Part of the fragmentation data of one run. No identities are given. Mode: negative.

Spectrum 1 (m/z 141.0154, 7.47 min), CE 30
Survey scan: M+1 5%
m/z & RelativeIntensity \\
107.7231 & 999 \\
109.0357 & 860 \\

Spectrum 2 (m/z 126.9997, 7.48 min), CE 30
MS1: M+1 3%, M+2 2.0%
m/z & RelativeIntensity \\
120.9795 & 999 \\

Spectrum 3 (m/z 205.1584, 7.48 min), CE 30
m/z & RelativeIntensity \\
74.9220 & 16 \\
75.8313 & 15 \\
94.1434 & 15 \\
184.5644 & 17 \\
203.1779 & 16 \\
205.1584 & 999 \\

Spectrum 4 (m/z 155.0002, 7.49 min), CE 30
m/z & RelativeIntensity \\
72.9914 & 999 \\
82.2432 & 210 \\
94.9798 & 239 \\
146.2964 & 299 \\

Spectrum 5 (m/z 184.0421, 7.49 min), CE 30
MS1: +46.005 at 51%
m/z & RelativeIntensity \\
76.9684 & 70 \\
94.9791 & 31 \\
166.0312 & 106 \\
184.0421 & 999 \\

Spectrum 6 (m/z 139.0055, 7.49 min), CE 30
m/z & RelativeIntensity \\
83.7498 & 54 \\
96.9585 & 999 \\
139.0058 & 301 \\

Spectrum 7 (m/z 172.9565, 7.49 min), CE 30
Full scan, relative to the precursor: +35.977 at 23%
m/z & RelativeIntensity \\
76.9685 & 20 \\
154.9154 & 13 \\
154.9458 & 999 \\
154.9847 & 11 \\
172.9564 & 195 \\

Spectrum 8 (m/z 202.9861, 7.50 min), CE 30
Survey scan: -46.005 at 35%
m/z & RelativeIntensity \\
82.0711 & 43 \\
132.9807 & 81 \\
160.9750 & 510 \\
174.9913 & 999 \\
202.9859 & 406 \\

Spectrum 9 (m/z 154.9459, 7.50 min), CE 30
m/z & RelativeIntensity \\
72.7680 & 11 \\
72.9913 & 64 \\
80.6934 & 11 \\
116.3252 & 12 \\
154.9458 & 999 \\

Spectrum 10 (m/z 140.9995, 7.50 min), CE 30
m/z & RelativeIntensity \\
87.0754 & 913 \\
104.4800 & 999 \\

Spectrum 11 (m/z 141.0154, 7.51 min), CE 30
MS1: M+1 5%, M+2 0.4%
m/z & RelativeIntensity \\
71.8517 & 845 \\
85.8348 & 999 \\

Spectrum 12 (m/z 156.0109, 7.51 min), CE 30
m/z & RelativeIntensity \\
78.9718 & 35 \\
79.9796 & 33 \\
92.0490 & 451 \\
93.9577 & 8 \\
114.0917 & 7 \\
156.0110 & 999 \\

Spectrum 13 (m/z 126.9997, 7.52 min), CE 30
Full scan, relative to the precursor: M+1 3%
m/z & RelativeIntensity \\
84.5390 & 805 \\
111.0285 & 735 \\
116.6270 & 999 \\
121.9395 & 762 \\

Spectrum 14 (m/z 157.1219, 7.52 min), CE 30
m/z & RelativeIntensity \\
75.0071 & 142 \\
89.0226 & 32 \\
93.0520 & 74 \\
98.9375 & 213 \\
113.0957 & 33 \\
113.9247 & 725 \\
114.9319 & 31 \\
157.1220 & 999 \\

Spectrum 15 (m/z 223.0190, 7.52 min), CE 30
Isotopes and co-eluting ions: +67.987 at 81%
m/z & RelativeIntensity \\
99.0045 & 32 \\
116.9710 & 37 \\
141.0154 & 999 \\

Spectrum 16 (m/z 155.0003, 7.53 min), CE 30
m/z & RelativeIntensity \\
72.9914 & 999 \\
94.6710 & 188 \\
139.7730 & 157 \\

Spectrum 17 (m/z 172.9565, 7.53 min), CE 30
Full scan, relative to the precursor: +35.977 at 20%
m/z & RelativeIntensity \\
76.9685 & 22 \\
154.9458 & 999 \\
172.9565 & 215 \\

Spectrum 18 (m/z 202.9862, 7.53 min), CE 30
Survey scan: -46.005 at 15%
m/z & RelativeIntensity \\
74.6782 & 39 \\
80.2340 & 41 \\
160.9751 & 407 \\
174.9910 & 999 \\
201.3445 & 57 \\
202.9870 & 359 \\

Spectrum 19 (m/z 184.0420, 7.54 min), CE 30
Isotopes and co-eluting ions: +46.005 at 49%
m/z & RelativeIntensity \\
76.9685 & 50 \\
94.9788 & 18 \\
144.1669 & 15 \\
166.0313 & 96 \\
184.0421 & 999 \\

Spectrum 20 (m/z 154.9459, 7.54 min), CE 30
m/z & RelativeIntensity \\
72.9914 & 78 \\
84.3605 & 13 \\
151.2793 & 13 \\
154.9458 & 999 \\

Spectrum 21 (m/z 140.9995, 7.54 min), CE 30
m/z & RelativeIntensity \\
102.4766 & 999 \\
120.5947 & 908 \\

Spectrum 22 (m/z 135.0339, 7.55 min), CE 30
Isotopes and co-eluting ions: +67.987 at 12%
m/z & RelativeIntensity \\
90.6909 & 946 \\
90.7021 & 966 \\
93.0402 & 840 \\
120.6429 & 849 \\
120.8227 & 946 \\
125.8934 & 999 \\

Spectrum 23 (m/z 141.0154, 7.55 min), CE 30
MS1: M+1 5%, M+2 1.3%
m/z & RelativeIntensity \\
70.4427 & 999 \\
95.3139 & 990 \\

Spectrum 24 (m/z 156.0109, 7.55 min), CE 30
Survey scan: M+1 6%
m/z & RelativeIntensity \\
78.9150 & 7 \\
78.9718 & 18 \\
79.9796 & 34 \\
82.0193 & 7 \\
92.0490 & 473 \\
156.0110 & 999 \\

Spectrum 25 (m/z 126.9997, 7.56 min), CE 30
m/z & RelativeIntensity \\
84.9988 & 999 \\

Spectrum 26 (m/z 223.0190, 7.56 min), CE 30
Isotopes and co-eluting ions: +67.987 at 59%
m/z & RelativeIntensity \\
99.0051 & 33 \\
129.9366 & 29 \\
141.0154 & 999 \\
141.0520 & 35 \\
167.1101 & 30 \\

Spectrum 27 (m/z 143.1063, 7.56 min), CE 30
m/z & RelativeIntensity \\
70.5587 & 208 \\
89.2268 & 244 \\
121.5347 & 245 \\
128.7408 & 204 \\
137.9615 & 229 \\
143.1062 & 999 \\

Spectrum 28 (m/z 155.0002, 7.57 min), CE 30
m/z & RelativeIntensity \\
72.9915 & 999 \\
80.3960 & 173 \\
88.3388 & 174 \\
93.2652 & 199 \\
117.2531 & 196 \\
119.4584 & 196 \\
120.7367 & 200 \\

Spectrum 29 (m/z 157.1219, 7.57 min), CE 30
m/z & RelativeIntensity \\
75.0073 & 122 \\
89.0228 & 45 \\
93.0523 & 120 \\
96.9744 & 29 \\
98.9376 & 275 \\
112.1167 & 26 \\
113.0962 & 32 \\
113.9247 & 905 \\
114.9327 & 29 \\
157.1218 & 999 \\

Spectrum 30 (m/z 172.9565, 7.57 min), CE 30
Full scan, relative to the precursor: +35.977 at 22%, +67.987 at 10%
m/z & RelativeIntensity \\
76.9683 & 17 \\
154.9458 & 999 \\
154.9760 & 13 \\
172.9565 & 211 \\

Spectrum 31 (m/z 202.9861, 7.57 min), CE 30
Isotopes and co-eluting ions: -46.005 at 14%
m/z & RelativeIntensity \\
132.9799 & 143 \\
160.9753 & 438 \\
174.9913 & 999 \\
202.9862 & 376 \\

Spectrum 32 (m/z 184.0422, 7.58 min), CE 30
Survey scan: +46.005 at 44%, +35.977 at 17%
m/z & RelativeIntensity \\
76.9684 & 31 \\
78.9842 & 22 \\
94.9788 & 26 \\
121.0098 & 17 \\
166.0313 & 96 \\
184.0421 & 999 \\

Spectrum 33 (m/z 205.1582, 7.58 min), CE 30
m/z & RelativeIntensity \\
122.9362 & 17 \\
162.8927 & 15 \\
205.1587 & 999 \\

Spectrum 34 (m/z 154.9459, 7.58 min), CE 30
m/z & RelativeIntensity \\
72.9915 & 72 \\
73.3262 & 14 \\
98.7207 & 14 \\
140.6129 & 13 \\
154.9458 & 999 \\

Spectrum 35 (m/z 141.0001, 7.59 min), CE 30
m/z & RelativeIntensity \\
86.2243 & 999 \\
101.2157 & 902 \\

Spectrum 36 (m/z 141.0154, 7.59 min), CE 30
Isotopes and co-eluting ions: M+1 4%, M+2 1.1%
m/z & RelativeIntensity \\
75.9883 & 543 \\
86.9945 & 711 \\
91.0807 & 527 \\
96.9865 & 560 \\
101.0040 & 604 \\
108.9965 & 654 \\
113.9029 & 599 \\
119.1464 & 502 \\
120.0116 & 631 \\
129.8931 & 474 \\
130.1586 & 559 \\
130.9667 & 452 \\
133.9791 & 558 \\
141.0171 & 999 \\

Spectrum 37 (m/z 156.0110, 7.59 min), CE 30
m/z & RelativeIntensity \\
78.9718 & 10 \\
79.9796 & 42 \\
92.0490 & 460 \\
156.0110 & 999 \\

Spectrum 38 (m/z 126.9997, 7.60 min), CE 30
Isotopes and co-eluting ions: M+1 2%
m/z & RelativeIntensity \\
70.0746 & 968 \\
79.8898 & 806 \\
120.8795 & 999 \\

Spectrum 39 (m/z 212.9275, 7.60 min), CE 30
m/z & RelativeIntensity \\
92.0490 & 133 \\
93.0522 & 175 \\
136.0425 & 131 \\
137.0465 & 89 \\
141.0001 & 95 \\
142.0035 & 184 \\
147.0994 & 457 \\
148.1117 & 66 \\
149.1151 & 999 \\
156.0114 & 103 \\
157.0147 & 129 \\

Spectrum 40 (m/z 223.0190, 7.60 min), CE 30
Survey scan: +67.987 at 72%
m/z & RelativeIntensity \\
99.0048 & 33 \\
115.0884 & 25 \\
120.1152 & 24 \\
141.0154 & 999 \\

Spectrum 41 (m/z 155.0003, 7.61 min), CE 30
m/z & RelativeIntensity \\
71.1273 & 170 \\
72.9914 & 999 \\
133.4672 & 183 \\

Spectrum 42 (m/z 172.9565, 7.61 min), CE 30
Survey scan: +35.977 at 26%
m/z & RelativeIntensity \\
76.9683 & 16 \\
94.9792 & 11 \\
154.9458 & 999 \\
172.9565 & 202 \\

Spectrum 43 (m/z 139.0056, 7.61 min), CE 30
m/z & RelativeIntensity \\
94.0366 & 43 \\
96.9585 & 999 \\
133.9388 & 43 \\
139.0056 & 215 \\

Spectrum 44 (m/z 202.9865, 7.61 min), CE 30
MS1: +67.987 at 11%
m/z & RelativeIntensity \\
102.1293 & 41 \\
121.0284 & 51 \\
160.9757 & 501 \\
174.9912 & 999 \\
202.9855 & 340 \\

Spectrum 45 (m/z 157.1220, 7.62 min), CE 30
m/z & RelativeIntensity \\
75.0074 & 117 \\
88.9989 & 25 \\
89.0230 & 38 \\
93.0526 & 90 \\
96.9748 & 28 \\
98.9376 & 222 \\
113.0958 & 30 \\
113.9246 & 803 \\
157.1219 & 999 \\

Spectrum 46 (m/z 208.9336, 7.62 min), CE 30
m/z & RelativeIntensity \\
126.9998 & 999 \\
141.0152 & 179 \\

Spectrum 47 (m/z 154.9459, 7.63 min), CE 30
m/z & RelativeIntensity \\
72.9914 & 83 \\
132.1261 & 13 \\
138.5131 & 13 \\
141.2942 & 14 \\
154.9459 & 999 \\

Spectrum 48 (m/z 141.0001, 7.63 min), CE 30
m/z & RelativeIntensity \\
76.5640 & 999 \\
85.2002 & 929 \\
94.0336 & 945 \\

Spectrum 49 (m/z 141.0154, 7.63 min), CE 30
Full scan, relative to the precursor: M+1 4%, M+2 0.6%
m/z & RelativeIntensity \\
125.7337 & 999 \\
127.2604 & 825 \\

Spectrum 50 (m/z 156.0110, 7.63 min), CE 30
m/z & RelativeIntensity \\
78.9718 & 12 \\
79.9795 & 26 \\
92.0490 & 435 \\
127.8896 & 7 \\
156.0109 & 999 \\

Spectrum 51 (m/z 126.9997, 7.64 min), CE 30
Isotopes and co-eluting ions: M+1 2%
m/z & RelativeIntensity \\
73.6153 & 999 \\
74.1469 & 981 \\

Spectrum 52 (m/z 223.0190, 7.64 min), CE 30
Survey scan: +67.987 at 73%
m/z & RelativeIntensity \\
99.0049 & 30 \\
116.9710 & 35 \\
141.0154 & 999 \\
204.0528 & 31 \\

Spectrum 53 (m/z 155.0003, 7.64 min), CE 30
m/z & RelativeIntensity \\
72.9914 & 999 \\
77.8324 & 208 \\
151.8460 & 183 \\

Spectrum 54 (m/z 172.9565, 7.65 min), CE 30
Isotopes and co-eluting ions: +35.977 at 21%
m/z & RelativeIntensity \\
76.9685 & 18 \\
154.9458 & 999 \\
172.9565 & 208 \\

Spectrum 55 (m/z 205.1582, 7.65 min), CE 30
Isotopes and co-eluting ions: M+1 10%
m/z & RelativeIntensity \\
71.8945 & 15 \\
146.3168 & 13 \\
199.4659 & 52 \\
205.1585 & 999 \\

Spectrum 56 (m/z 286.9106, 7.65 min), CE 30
m/z & RelativeIntensity \\
89.6996 & 31 \\
122.4823 & 36 \\
146.8914 & 34 \\
207.5951 & 27 \\
232.9236 & 999 \\
257.5479 & 39 \\

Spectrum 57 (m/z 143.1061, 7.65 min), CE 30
m/z & RelativeIntensity \\
113.9739 & 234 \\
143.1063 & 999 \\

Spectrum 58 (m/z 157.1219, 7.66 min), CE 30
m/z & RelativeIntensity \\
75.0071 & 118 \\
77.9427 & 26 \\
89.0228 & 50 \\
93.0523 & 57 \\
98.9375 & 212 \\
113.9247 & 772 \\
157.1219 & 999 \\

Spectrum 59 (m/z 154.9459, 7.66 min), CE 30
m/z & RelativeIntensity \\
72.9913 & 91 \\
73.0279 & 19 \\
107.2821 & 15 \\
133.2549 & 15 \\
154.9459 & 999 \\

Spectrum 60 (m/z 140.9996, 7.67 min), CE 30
m/z & RelativeIntensity \\
76.3711 & 879 \\
78.6847 & 808 \\
92.4454 & 931 \\
94.6655 & 999 \\
98.2000 & 919 \\
126.2552 & 857 \\

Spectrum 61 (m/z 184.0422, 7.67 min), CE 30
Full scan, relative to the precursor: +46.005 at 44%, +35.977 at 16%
m/z & RelativeIntensity \\
76.9684 & 28 \\
166.0313 & 98 \\
182.1485 & 14 \\
184.0421 & 999 \\

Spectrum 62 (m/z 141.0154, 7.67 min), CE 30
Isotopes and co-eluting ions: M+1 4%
m/z & RelativeIntensity \\
73.0901 & 873 \\
73.7055 & 999 \\
85.1362 & 740 \\
89.9003 & 899 \\

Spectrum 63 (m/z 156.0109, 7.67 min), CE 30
m/z & RelativeIntensity \\
76.9376 & 8 \\
78.9718 & 27 \\
79.9795 & 29 \\
92.0490 & 503 \\
156.0110 & 999 \\

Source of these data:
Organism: Homo sapiens
Mass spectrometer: Thermo Q Exactive Plus Orbitrap
Material: jejunum lumen supernatant
Time: time point 2
Method: CSH, negative mode
Run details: factor: Time point 2
Title: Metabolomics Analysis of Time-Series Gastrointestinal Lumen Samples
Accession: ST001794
